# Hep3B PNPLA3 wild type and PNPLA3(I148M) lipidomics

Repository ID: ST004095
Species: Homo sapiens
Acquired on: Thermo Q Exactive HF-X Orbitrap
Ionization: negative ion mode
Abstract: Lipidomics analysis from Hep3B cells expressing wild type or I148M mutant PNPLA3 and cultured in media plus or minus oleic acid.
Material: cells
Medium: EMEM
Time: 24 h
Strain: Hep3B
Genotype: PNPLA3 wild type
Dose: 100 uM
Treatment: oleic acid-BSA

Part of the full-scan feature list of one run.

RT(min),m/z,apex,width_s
5.49,204.9700,4.6e4,16
5.49,534.8870,4.6e4,14
5.49,211.0971,4.0e4,18
5.50,861.5921,2.2e5,17
5.50,811.5821,2.1e5,19
5.50,468.8965,4.5e4,17
5.50,486.9965,4.5e4,75
5.50,249.0338,4.4e4,16
5.50,229.1078,4.0e4,16
5.55,299.9188,3.6e5,4
5.55,232.9315,3.1e5,4
5.55,249.9778,2.3e5,4
5.55,233.9299,1.2e5,4
5.55,207.9306,7.0e4,19
5.55,367.9064,6.1e4,5
5.55,221.8783,5.4e4,5
5.55,804.5760,4.2e4,6
5.71,804.5761,5.5e4,4
5.94,533.2918,4.6e4,7
5.97,210.9687,5.3e4,91
6.00,622.4089,7.9e4,15
6.05,534.3563,1.8e5,8
6.07,596.3932,1.0e5,17
6.10,508.3406,9.9e4,7
6.17,763.6037,2.4e5,27
6.17,300.0964,1.8e5,96
6.17,860.5902,1.6e5,19
6.17,736.5851,1.2e5,18
6.17,743.6355,6.0e4,21
6.21,811.5820,8.7e4,19
6.21,212.9644,4.5e4,67
6.21,214.4475,4.2e4,15
6.22,859.5874,2.6e5,18
6.22,861.5922,5.7e4,19
6.24,840.6221,4.7e4,16
6.25,446.3763,9.0e4,9
6.25,727.6482,3.8e4,15
6.27,742.6319,1.2e5,21
6.27,715.6131,9.0e4,17
6.28,839.6185,7.8e4,13
6.77,431.3163,4.5e4,5
6.79,494.3620,7.0e4,12
6.92,582.4135,5.9e4,13
7.06,348.9539,5.1e4,19
7.07,271.0159,2.3e5,43
7.07,1043.0507,4.1e4,23
7.09,264.9342,7.4e4,11
7.10,368.9612,8.2e4,10
7.10,773.6413,5.9e4,34
7.10,296.8930,4.1e4,10
7.12,815.4874,1.5e5,6
7.12,409.3110,7.3e4,36
7.12,383.1894,6.9e4,11
7.12,758.5884,5.4e4,11
7.12,829.5921,5.1e4,6
7.12,304.9139,4.9e4,19
7.12,857.5728,4.7e4,9
7.12,791.6132,4.7e4,6
7.12,618.8510,3.9e4,10
7.13,725.6416,3.3e5,65
7.13,735.5817,2.7e5,70
7.13,839.6187,2.2e5,10
7.13,811.5821,1.9e5,10
7.13,742.6318,1.6e5,42
7.13,520.9098,1.2e5,11
7.13,378.9181,1.1e5,12
7.13,316.9475,1.1e5,12
7.13,283.2641,1.1e5,6
7.13,514.8927,9.9e4,11
7.13,310.9310,9.2e4,12
7.13,715.6131,8.7e4,20
7.13,409.2050,5.6e4,9
7.13,399.1842,5.0e4,6
7.13,1045.0656,4.9e4,14
7.13,440.8885,4.3e4,7
7.13,425.1999,4.1e4,6
7.13,239.0921,3.9e4,11
7.13,430.0689,3.8e4,11
7.13,650.8682,3.8e4,8
7.13,362.9413,3.8e4,13
7.15,309.2798,2.0e5,6
7.15,789.5288,1.1e5,7
7.15,743.5948,8.0e4,45
7.15,452.9225,6.9e4,21
7.15,582.8803,6.7e4,14
7.15,473.2825,6.2e4,5
7.15,300.9752,5.5e4,12
7.15,207.0882,5.1e4,13
7.15,481.3321,4.3e4,10
7.15,588.8977,4.3e4,11
7.15,274.9768,4.2e4,11
7.15,556.8802,3.9e4,5
7.16,214.4498,5.4e4,18
7.27,593.4058,9.9e4,8
7.33,661.4397,3.8e4,5
7.36,220.8770,1.1e5,142
7.36,219.8782,8.6e4,141
7.36,216.8791,8.2e4,39
7.36,691.5036,5.7e4,12
7.38,202.9284,3.9e4,15
7.41,765.4715,1.2e5,7
7.42,473.2824,4.1e4,10
7.45,218.8774,5.0e4,28
7.47,812.5850,8.7e4,10
7.47,214.4465,7.1e4,14
7.47,430.0690,4.1e4,9
7.47,773.6417,4.1e4,15
7.47,302.8284,4.0e4,11
7.48,384.9351,3.7e5,8
7.48,815.6041,3.2e5,8
7.48,839.6185,1.5e5,8
7.48,1069.4646,6.8e4,5
7.48,1063.4486,3.8e4,5
7.50,933.4904,2.5e5,7
7.50,861.5919,1.4e5,8
7.50,841.6273,1.3e5,7
7.50,299.9188,8.2e4,8
7.50,738.5827,4.9e4,19
7.50,716.6161,4.6e4,9
7.50,748.6200,4.4e4,17
7.50,758.5880,4.2e4,28
7.50,250.9644,4.0e4,9
7.51,1001.4778,7.9e4,7
7.51,766.5240,4.3e4,9
7.51,1131.4358,3.9e4,4
7.59,562.3876,2.8e5,6
7.59,717.5192,1.6e5,11
7.59,650.4401,9.8e4,12
7.71,859.4750,4.2e4,12
7.74,536.3720,1.7e5,7
7.74,909.4904,4.0e4,6
7.81,741.4719,4.1e4,8
7.82,717.4717,1.2e5,18
7.85,750.4836,4.3e4,7
7.85,935.5047,4.0e4,5
7.91,885.4904,5.1e4,8
7.93,844.5222,8.3e4,7
7.98,767.4873,1.1e5,13
8.15,743.4873,2.1e5,16
8.15,705.5191,1.1e5,12
8.21,837.5294,5.4e4,7
8.21,879.5033,3.8e4,5
8.22,829.4879,4.6e4,6
8.24,805.5029,3.1e5,8
8.24,720.4825,6.2e4,21
8.25,866.5552,4.8e4,17
8.27,842.5556,9.7e4,18
8.27,766.5253,4.3e4,10
8.27,776.4985,4.2e4,6
8.30,819.5182,1.3e5,8
8.33,229.9055,4.2e4,97
8.36,690.4505,7.1e4,7
8.36,754.5027,3.8e4,8
8.38,820.5708,6.3e4,13
8.38,861.4901,6.2e4,7
8.38,735.5303,4.5e4,10
8.39,691.4559,8.2e4,15
8.41,381.3373,3.1e5,6
8.41,763.5610,8.8e4,16
8.41,868.5703,4.6e4,29
8.42,1269.7322,6.9e4,7
8.47,780.5187,6.2e4,9
8.50,731.5346,8.9e4,19
8.50,731.4892,7.0e4,9
8.50,831.5178,4.7e4,8
8.50,804.5188,4.5e4,9
8.52,520.3771,1.5e5,9
8.54,797.5171,2.0e5,14
8.54,855.5032,1.8e5,6
8.54,678.4504,4.4e4,6
8.55,1040.6376,1.5e5,6
8.55,764.4989,9.0e4,6
8.55,920.5958,8.8e4,7
8.55,355.3219,4.3e4,6
8.55,732.5388,4.0e4,19
8.58,492.3823,4.1e4,8
8.60,761.5455,2.7e5,10
8.64,805.4877,1.6e5,7
8.64,708.4608,1.4e5,7
8.66,314.1121,7.6e4,88
8.66,214.4465,4.6e4,15
8.67,1370.7770,7.1e4,6
8.69,730.4666,4.4e4,17
8.69,692.5586,3.7e4,18
8.71,743.4866,2.0e5,7
8.71,348.9539,6.5e4,15
8.71,901.5445,5.5e4,5
8.71,210.9687,5.2e4,87
8.72,717.4718,1.2e5,7
8.72,872.5431,8.1e4,15
8.72,522.3927,6.4e4,14
8.74,594.4344,4.7e4,5
8.74,210.8835,4.2e4,7
8.75,232.9862,1.8e5,56
8.75,329.0324,1.7e5,195
8.75,718.5742,1.6e5,24
8.75,666.4505,1.2e5,8
8.75,368.9613,7.1e4,27
8.75,297.0590,4.9e4,12
8.77,222.8778,1.4e5,142
8.77,294.9501,1.0e5,30
8.77,757.5025,7.2e4,11
8.78,249.9635,2.5e5,70
8.78,1167.6988,2.2e5,6
8.78,610.4448,1.4e5,13
8.78,842.5552,6.9e4,8
8.78,430.0685,6.8e4,15
8.78,862.4929,5.8e4,5
8.78,359.0707,5.8e4,6
8.78,595.3248,5.0e4,7
8.78,229.1078,4.3e4,11
8.78,738.5827,3.8e4,12
8.80,243.1600,3.9e4,13
8.81,202.9282,4.5e4,12
8.83,214.4499,1.4e5,10
8.83,890.5166,9.6e4,19
8.83,784.4917,6.9e4,11
8.83,204.9398,4.4e4,17
8.83,295.2276,4.0e4,24
8.84,212.9787,3.4e5,114
8.84,302.8307,6.2e4,8
8.84,691.5554,6.2e4,24
8.86,212.9104,2.3e5,104
8.86,221.8783,6.6e4,21
8.87,815.5615,1.7e5,27
8.87,816.5645,1.5e5,16
8.89,795.6353,2.3e5,17
8.89,264.9342,8.0e4,17
8.89,344.9789,6.8e4,46
8.90,829.5914,1.9e5,9
8.90,750.6059,1.7e5,12
8.90,816.6067,1.5e5,11
8.90,742.6322,9.8e4,21
8.90,233.9303,6.8e4,41
8.92,904.5999,2.7e5,12
8.92,1023.4797,1.8e5,14
8.92,682.6181,1.3e5,6
8.92,903.4789,9.2e4,8
8.92,715.6128,8.8e4,15
8.92,933.4988,8.7e4,8
8.92,329.2334,7.9e4,9
8.92,236.9297,7.8e4,24
8.92,271.2275,6.4e4,7
8.92,764.6062,6.2e4,20
8.92,383.3530,5.6e4,16
8.93,1640.0412,3.4e5,5
8.93,819.0815,2.1e5,6
8.93,895.5500,1.3e5,10
8.93,1091.4666,1.3e5,13
8.93,204.8792,1.2e5,9
8.93,871.5344,1.1e5,7
8.93,302.8276,1.0e5,7
8.93,204.8847,1.0e5,9
8.93,1153.4361,8.8e4,12
8.93,205.1305,8.1e4,5
8.93,820.9450,7.5e4,7
8.93,221.1542,7.1e4,18
8.93,205.1351,6.1e4,4
8.93,796.6353,5.7e4,23
8.95,473.2821,3.2e5,7
8.95,749.6019,3.2e5,17
8.95,811.5825,3.2e5,16
8.95,743.5943,2.8e5,5
8.95,727.5995,2.5e5,4
8.95,214.4483,2.4e5,6
8.95,787.5225,2.3e5,12
8.95,841.6273,2.0e5,13
8.95,826.3975,1.8e5,6
8.95,552.4631,1.8e5,9
8.95,839.6184,1.8e5,17
8.95,812.7251,1.7e5,6
8.95,1017.4618,1.5e5,6
8.95,949.4742,1.5e5,14
8.95,736.5853,1.3e5,37
8.95,1662.0262,1.2e5,4
8.95,453.4310,1.1e5,11
8.95,1085.4517,1.1e5,10
8.95,239.0920,1.1e5,6
8.95,236.1049,1.0e5,11
8.95,737.5797,9.0e4,12
8.95,455.4102,8.4e4,8
8.95,971.4674,7.7e4,9
8.95,242.1757,7.5e4,5
8.95,297.1619,7.1e4,9
8.95,250.9644,6.6e4,18
8.95,210.8836,6.4e4,10
8.95,285.2071,6.1e4,11
8.95,311.2226,5.0e4,20
8.96,795.5874,3.2e5,28
8.96,681.6149,2.9e5,9
8.96,481.3320,1.6e5,8
8.96,407.1684,1.5e5,19
8.96,794.5545,1.1e5,11
8.96,1024.4844,9.8e4,16
8.96,411.3841,8.4e4,16
8.96,481.4624,6.7e4,6
8.96,595.3248,6.3e4,7
8.98,280.9829,7.0e4,12
8.98,312.1722,5.9e4,4
8.99,1066.6526,8.4e4,8
8.99,229.1441,4.4e4,6
9.01,224.8799,5.5e4,32
9.01,530.3096,4.6e4,27
9.01,269.2122,4.1e4,15
9.02,316.9477,6.5e4,47
9.02,310.9308,6.2e4,18
9.04,1354.7844,1.9e5,6
9.04,758.4759,4.9e4,7
9.04,758.5418,4.0e4,6
9.05,264.9343,7.8e4,24
9.05,520.9101,5.6e4,11
9.05,816.5673,4.1e4,7
9.07,857.5269,9.5e4,7
9.07,304.9138,5.6e4,14
9.08,718.5741,1.2e5,15
9.08,314.1120,6.2e4,20
9.08,275.0762,6.1e4,28
9.08,691.5551,4.9e4,28
9.08,446.9055,4.7e4,10
9.08,326.1873,3.9e4,15
9.10,815.5610,9.5e4,9
9.12,315.2538,4.6e4,17
9.12,406.1847,4.1e4,7
9.13,869.5199,1.9e5,6
9.13,430.0689,6.0e4,34
9.15,846.5372,2.0e5,12
9.15,760.4895,1.5e5,7
9.15,767.4872,9.5e4,5
9.15,210.9687,6.2e4,13
9.16,704.4664,2.6e5,6
9.16,783.5185,7.6e4,12
9.16,792.5397,5.8e4,35
9.16,295.2276,3.9e4,9
9.18,749.5995,2.2e5,24
9.18,681.6151,1.1e5,5
9.18,1017.4992,5.0e4,19
9.18,1219.6913,5.0e4,5
9.18,820.5666,4.6e4,8
9.19,790.4857,1.2e5,14
9.19,875.4613,5.0e4,9
9.21,662.4763,1.2e5,14
9.21,881.4769,7.6e4,15
9.21,725.5073,7.0e4,14
9.21,784.5206,6.0e4,15
9.21,868.5705,5.7e4,26
9.21,876.5106,5.1e4,10
9.21,243.1599,4.5e4,15
9.21,1011.4833,4.5e4,15
9.21,302.8326,3.8e4,12
9.22,701.5840,3.2e5,30
9.22,813.4911,1.9e5,16
9.22,473.2823,1.2e5,10
9.22,847.5415,6.4e4,15
9.22,297.2433,4.4e4,42
9.22,297.1619,4.2e4,23
9.22,230.9313,4.0e4,20
9.22,227.0922,3.7e4,20
9.24,863.5051,1.5e5,6
9.24,214.4502,1.2e5,11
9.24,829.5927,1.0e5,12
9.24,798.6047,5.5e4,11
9.24,682.6191,4.5e4,7
9.24,745.9174,4.4e4,9
9.25,875.5080,8.4e4,11
9.25,716.5318,7.7e4,8
9.25,775.6179,6.8e4,20
9.25,931.4932,6.5e4,8
9.25,943.4963,4.5e4,14
9.25,732.5186,4.0e4,9
9.25,242.1758,3.7e4,37
9.27,802.4647,6.9e4,8
9.27,256.9550,4.0e4,22
9.28,793.5036,1.5e5,12
9.28,634.4455,6.6e4,11
9.28,815.5453,4.8e4,6
9.30,898.5603,1.7e5,12
9.30,657.4982,1.3e5,6
9.30,559.4002,6.1e4,7
9.30,221.8784,5.8e4,27
9.30,846.4997,5.1e4,5
9.30,743.4869,3.9e4,6
9.31,629.4425,4.7e4,13
9.31,858.5208,4.1e4,5
9.31,679.4728,4.0e4,7
9.33,304.9140,4.7e4,25
9.34,1054.6527,2.6e5,6
9.34,248.9726,2.5e5,273
9.34,831.5033,5.8e4,9
9.34,692.4658,4.2e4,4
9.36,810.5327,1.7e5,17
9.36,889.5216,1.4e5,6
9.36,957.5083,5.2e4,6
9.36,226.9655,4.2e4,40
9.38,678.4711,4.0e4,12
9.39,1287.7438,4.3e4,5
9.40,940.5672,3.1e5,6
9.40,805.5254,1.6e5,7
9.40,949.5095,9.7e4,11
9.40,907.4924,8.3e4,11
9.40,916.5325,8.1e4,13
